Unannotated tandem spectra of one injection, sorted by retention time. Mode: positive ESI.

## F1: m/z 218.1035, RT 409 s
m/z	intensité
157.958	333
161.106	333
166.007	424
208.103	590
216.146	515
218.104	999

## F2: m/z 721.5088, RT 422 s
m/z	intensité
143.055	152
151.050	91
184.072	62
195.098	97
259.039	75
265.185	62
283.287	84
284.240	101
314.079	71
355.216	62
499.284	78
512.255	84
531.393	91
536.321	71
537.488	201
549.362	62
589.080	65
680.063	65
680.941	62
684.049	88
688.148	62
717.541	75
718.446	65
718.547	68
718.660	65
719.677	94
719.953	84
721.508	999

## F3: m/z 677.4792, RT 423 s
m/z	intensité
131.008	637
142.936	425
184.071	361
206.047	510
283.281	489
324.204	383
377.214	425
448.407	340
505.357	404
553.195	574
576.454	404
674.631	999
674.929	383
675.630	744
675.655	850

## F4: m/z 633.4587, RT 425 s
m/z	intensité
109.105	78
111.061	61
125.103	49
198.080	71
213.060	42
219.062	83
248.990	51
257.074	56
279.160	59
311.183	51
335.048	39
353.193	61
357.050	46
368.322	46
377.219	56
419.116	46
456.239	56
487.878	46
518.981	44
571.024	49
574.180	46
578.237	44
588.114	46
598.477	73
613.003	42
631.083	54
631.497	42
633.455	999

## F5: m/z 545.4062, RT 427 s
m/z	intensité
120.056	56
129.076	46
278.213	48
284.262	53
290.178	53
296.122	51
315.032	56
413.021	46
427.271	51
455.010	53
456.280	39
464.704	90
481.409	46
503.177	39
516.692	51
540.923	58
543.229	48
543.368	70
543.483	123
545.401	999

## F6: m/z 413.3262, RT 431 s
m/z	intensité
95.083	46
115.082	38
119.999	44
168.995	46
171.103	52
188.020	46
201.125	52
269.236	57
276.920	46
281.110	75
311.164	42
373.248	65
392.125	115
396.418	38
397.422	38
402.818	52
410.488	69
411.304	42
413.326	999

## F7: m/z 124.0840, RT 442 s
m/z	intensité
123.054	54
123.081	144
123.175	50
124.087	999

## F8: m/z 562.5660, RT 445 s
m/z	intensité
89.061	46
121.060	62
203.142	53
258.935	60
272.105	115
281.290	262
282.271	84
282.300	43
283.279	86
321.140	62
389.216	43
390.332	46
459.050	53
489.718	41
495.236	38
514.155	41
514.305	38
553.863	53
559.134	72
560.552	65
562.569	999

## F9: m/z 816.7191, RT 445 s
m/z	intensité
184.073	999
195.004	59
195.102	96
197.078	56
215.144	56
226.950	70
264.268	87
268.163	53
273.080	51
275.096	56
325.121	53
330.955	90
341.015	65
446.358	68
449.357	70
485.397	62
521.024	79
581.347	53
625.143	51
629.411	59
630.626	56
665.518	53
672.053	56
813.442	82
813.553	56
813.884	53
814.523	51
814.789	65

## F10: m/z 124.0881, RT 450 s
m/z	intensité
113.962	85
115.962	37
116.974	37
124.086	999

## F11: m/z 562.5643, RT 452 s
m/z	intensité
187.136	63
194.065	86
241.038	86
278.869	113
281.294	524
282.284	392
283.282	70
303.024	60
324.000	139
325.157	60
357.257	70
385.201	73
410.092	66
418.266	56
419.264	70
459.434	73
464.900	56
468.374	86
499.993	100
539.769	60
545.231	76
546.811	86
559.120	53
559.190	80
559.520	110
562.572	999

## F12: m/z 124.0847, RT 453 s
m/z	intensité
84.043	84
107.058	55
115.966	110
124.086	999

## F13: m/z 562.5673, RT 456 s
m/z	intensité
253.260	81
281.291	364
282.276	261
329.127	75
355.026	56
454.978	62
465.315	62
466.150	56
501.012	56
532.283	72
559.330	59
560.551	50
562.567	999

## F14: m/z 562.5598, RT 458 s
m/z	intensité
119.088	77
160.116	62
192.036	48
207.017	48
247.143	62
281.294	467
282.262	152
282.296	318
283.283	134
292.025	62
307.300	56
310.984	71
313.999	62
401.199	51
411.254	71
467.414	98
493.473	51
521.240	48
522.801	68
561.059	59
562.564	999

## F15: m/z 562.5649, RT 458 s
m/z	intensité
80.948	36
151.109	48
188.104	57
206.990	61
281.294	244
282.219	49
282.271	120
282.301	70
283.282	108
308.311	34
343.209	57
389.713	49
410.130	34
415.004	38
482.893	34
536.152	34
543.365	34
559.436	30
560.388	34
560.553	46
562.566	999

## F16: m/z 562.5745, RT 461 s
m/z	intensité
121.105	76
163.115	58
207.100	76
225.133	82
280.292	86
281.292	318
282.281	394
283.288	189
293.097	58
329.232	64
343.224	101
365.168	73
383.187	52
399.217	67
414.366	64
431.010	49
460.327	79
501.222	89
511.261	58
520.238	55
543.376	49
559.388	52
562.572	999

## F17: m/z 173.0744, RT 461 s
m/z	intensité
91.901	999
109.105	856

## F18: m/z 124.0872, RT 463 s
m/z	intensité
83.059	31
124.086	999

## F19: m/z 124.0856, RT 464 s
m/z	intensité
113.959	110
115.959	79
124.088	999

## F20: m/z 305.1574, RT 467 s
m/z	intensité
127.076	66
151.079	93
157.088	44
175.090	49
197.011	39
232.168	59
250.179	49
262.868	81
303.144	51
305.158	999

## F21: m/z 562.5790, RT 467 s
m/z	intensité
211.206	101
229.090	118
251.131	95
265.286	140
280.024	90
281.300	999
282.277	820
283.276	152
305.147	140
326.333	101
330.235	107
344.011	146
357.272	112
409.116	95
505.324	95
515.450	140
533.214	107
546.521	107
551.371	95
560.531	135

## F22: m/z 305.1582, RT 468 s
m/z	intensité
88.041	65
89.063	53
167.994	53
251.149	45
269.173	40
303.143	88
305.157	999

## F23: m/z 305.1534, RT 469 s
m/z	intensité
139.075	513
162.894	675
163.907	999
200.859	540
303.151	594
303.191	567

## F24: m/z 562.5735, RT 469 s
m/z	intensité
195.102	46
220.113	49
269.003	41
270.322	61
281.293	435
282.230	61
282.284	243
283.293	49
284.827	69
296.244	59
297.149	72
301.219	85
307.313	54
324.340	72
325.321	49
325.346	61
328.993	46
475.098	44
525.169	46
557.816	49
560.986	92
562.571	999

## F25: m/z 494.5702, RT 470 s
m/z	intensité
198.110	106
209.115	74
270.310	67
282.262	80
294.248	67
301.787	51
323.148	115
330.934	54
434.246	74
457.162	51
494.568	999

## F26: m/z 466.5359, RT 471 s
m/z	intensité
97.069	63
117.968	51
123.054	69
177.081	78
227.095	72
242.280	72
250.968	63
267.146	69
269.150	78
270.858	63
322.906	66
332.887	72
385.818	57
421.976	78
429.316	72
446.359	48
449.360	72
466.535	999

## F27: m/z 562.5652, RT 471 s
m/z	intensité
138.052	37
217.938	37
239.091	38
266.959	35
269.839	38
280.822	40
281.295	141
282.254	33
282.286	156
283.279	63
300.121	47
311.131	40
326.859	37
347.059	47
367.180	35
369.180	33
387.007	35
421.250	35
430.384	50
465.252	32
522.429	33
533.011	38
545.377	33
559.064	37
559.592	32
560.276	47
560.534	37
562.565	999

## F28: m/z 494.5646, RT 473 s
m/z	intensité
123.038	72
133.073	60
164.929	60
183.087	77
207.061	66
254.822	46
265.163	60
270.998	63
302.211	77
302.785	60
321.242	72
326.185	72
335.105	49
351.202	46
376.305	106
427.741	46
432.042	57
453.387	54
478.967	57
479.338	109
491.329	54
492.544	54
494.568	999

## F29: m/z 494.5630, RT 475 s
m/z	intensité
137.059	48
183.157	54
212.161	78
225.117	57
237.108	63
295.189	48
317.014	63
357.154	57
366.180	48
397.798	72
413.970	93
446.230	78
448.191	60
457.197	51
491.257	63
492.250	48
492.492	48
494.565	999

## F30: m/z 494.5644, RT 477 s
m/z	intensité
205.157	70
210.141	72
211.899	64
228.842	70
230.112	72
239.018	75
325.288	53
327.027	58
359.078	70
371.194	56
472.123	45
489.297	72
494.565	999

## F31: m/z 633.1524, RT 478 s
m/z	intensité
102.094	80
104.110	54
149.046	64
171.067	71
210.020	78
223.067	85
225.048	104
227.052	85
266.107	66
281.052	54
282.057	75
287.008	54
299.049	59
355.073	104
358.056	78
371.095	59
373.096	179
374.100	90
431.295	75
432.079	66
591.988	61
618.359	71
629.395	87
629.920	78
630.365	71
631.291	57
631.575	335
633.149	999

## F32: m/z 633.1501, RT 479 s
m/z	intensité
108.088	42
129.006	33
133.992	31
137.135	40
152.044	31
153.109	45
188.077	32
220.183	42
223.096	35
225.060	60
279.257	31
282.278	44
286.986	35
297.082	33
299.053	31
301.070	37
327.253	32
355.231	31
357.068	46
358.055	39
372.094	65
373.095	144
412.266	37
503.230	33
631.379	36
631.459	35
631.573	213
633.149	999

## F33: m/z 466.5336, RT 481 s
m/z	intensité
82.935	70
89.059	83
142.945	54
173.079	67
193.077	80
207.061	61
216.099	61
226.040	70
240.938	67
246.103	77
289.104	70
310.316	58
369.344	83
393.231	58
419.068	54
429.338	58
463.242	96
464.383	77
466.536	999

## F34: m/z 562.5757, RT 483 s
m/z	intensité
137.058	132
186.888	114
223.122	114
225.149	181
281.294	999
282.292	193
283.269	108
304.263	169
307.301	138
310.313	205
475.016	96
495.040	151
502.155	108
526.803	96
560.450	108
560.834	151

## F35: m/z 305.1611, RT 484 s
m/z	intensité
113.062	58
127.047	76
139.084	81
185.117	48
191.069	78
218.867	66
227.849	45
261.106	53
262.837	61
272.892	58
285.078	45
305.158	999

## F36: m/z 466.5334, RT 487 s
m/z	intensité
135.031	40
137.129	59
170.974	54
177.075	82
197.077	40
214.254	45
217.168	47
237.106	57
238.132	54
265.175	57
293.159	45
309.175	38
326.311	68
338.236	54
355.883	45
389.319	40
391.081	87
393.034	45
400.229	47
427.024	40
466.534	999

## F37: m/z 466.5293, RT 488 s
m/z	intensité
109.101	75
123.045	51
214.172	57
253.145	53
259.996	51
419.842	42
428.166	35
442.047	40
450.349	44
456.384	44
464.498	35
464.530	46
466.534	999

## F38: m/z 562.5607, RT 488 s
m/z	intensité
184.870	37
190.895	80
207.102	55
211.096	44
245.102	41
251.081	64
279.281	46
281.265	53
281.295	353
282.034	39
282.228	57
282.279	188
283.274	39
285.210	55
295.144	48
299.253	60
305.143	41
331.263	46
376.906	39
423.209	48
471.390	60
479.088	76
516.817	41
548.381	55
559.429	48
559.515	108
560.558	37
562.568	999

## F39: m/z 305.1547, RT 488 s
m/z	intensité
135.017	44
156.890	46
180.915	42
289.216	44
303.139	147
305.158	999

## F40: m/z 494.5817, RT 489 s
m/z	intensité
98.985	545
125.018	696
184.002	999
209.068	939
217.082	727
218.149	484
259.113	908
281.285	606
312.277	606
319.002	636
416.209	484
419.301	636
479.374	757
482.832	515
492.472	606

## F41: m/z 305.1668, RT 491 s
m/z	intensité
180.081	461
250.888	436
303.119	999

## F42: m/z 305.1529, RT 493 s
m/z	intensité
113.061	900
162.910	933
186.104	866
250.120	633
280.909	866
287.811	600
289.145	699
303.129	999

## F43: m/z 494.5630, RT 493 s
m/z	intensité
84.082	62
152.115	95
213.919	53
310.306	56
325.159	59
326.304	48
328.137	73
329.112	45
377.167	64
405.758	48
434.465	56
454.340	48
459.327	45
467.844	48
476.236	84
494.569	999

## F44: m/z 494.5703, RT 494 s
m/z	intensité
82.948	64
139.113	41
151.150	80
161.131	46
168.896	54
213.114	54
242.286	51
253.110	44
261.048	75
270.137	46
272.977	64
314.099	44
354.785	41
369.152	44
374.742	49
409.199	80
433.297	67
451.384	41
457.408	62
461.356	41
492.562	144
494.565	999

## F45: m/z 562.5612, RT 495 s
m/z	intensité
179.106	166
231.073	274
281.295	999
282.280	382
283.282	520
295.133	108
299.877	91
304.113	97
317.689	126
330.956	108
332.184	120
337.088	160
360.890	103
373.244	91
405.336	103
417.285	183
423.021	137
423.181	148
487.424	103
507.780	91
559.511	91
560.339	97
560.549	205

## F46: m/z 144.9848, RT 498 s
m/z	intensité
90.934	44
104.069	70
121.966	999
122.970	44
123.962	65
131.960	380

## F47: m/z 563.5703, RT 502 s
m/z	intensité
129.105	88
131.981	66
135.001	73
147.116	84
150.101	109
173.007	73
220.845	73
223.092	73
237.072	91
240.862	124
242.843	69
281.294	569
282.286	576
283.290	69
285.195	88
299.297	66
310.303	77
365.163	66
377.357	95
393.157	73
423.403	91
468.408	109
471.413	80
482.996	73
496.202	73
503.335	98
546.373	84
563.575	999

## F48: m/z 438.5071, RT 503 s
m/z	intensité
163.074	51
201.185	62
309.087	54
341.780	49
378.346	51
435.021	49
436.409	44
438.502	999

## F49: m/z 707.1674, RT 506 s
m/z	intensité
223.061	25
225.055	41
282.050	23
282.280	35
285.000	31
286.009	55
297.094	25
299.062	24
301.060	61
350.325	25
356.070	57
357.062	50
371.103	59
373.099	58
374.116	22
385.165	28
431.098	29
445.116	54
446.119	28
448.117	39
449.129	23
521.146	21
643.079	23
688.688	21
703.638	33
704.625	25
705.619	29
707.171	999

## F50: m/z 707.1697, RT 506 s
m/z	intensité
81.037	61
108.084	49
141.093	40
215.090	39
223.071	67
235.094	39
284.029	61
285.015	50
313.286	71
333.001	40
336.225	39
355.062	82
356.056	62
357.069	96
371.110	61
372.110	62
373.098	54
431.246	39
447.111	49
505.338	57
568.585	39
599.958	40
645.311	42
703.631	69
704.387	81
704.634	61
705.650	62
707.166	999

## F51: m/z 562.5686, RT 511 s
m/z	intensité
98.984	80
111.076	50
112.119	65
123.044	56
123.078	45
125.080	43
261.135	50
271.121	67
273.842	41
279.284	41
281.295	423
282.278	406
282.347	45
283.277	56
285.203	56
291.837	37
294.133	54
357.260	43
383.268	37
391.264	50
442.365	35
479.350	43
545.494	43
556.384	41
559.544	41
560.255	35
560.549	242
562.569	999

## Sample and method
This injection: blank injection
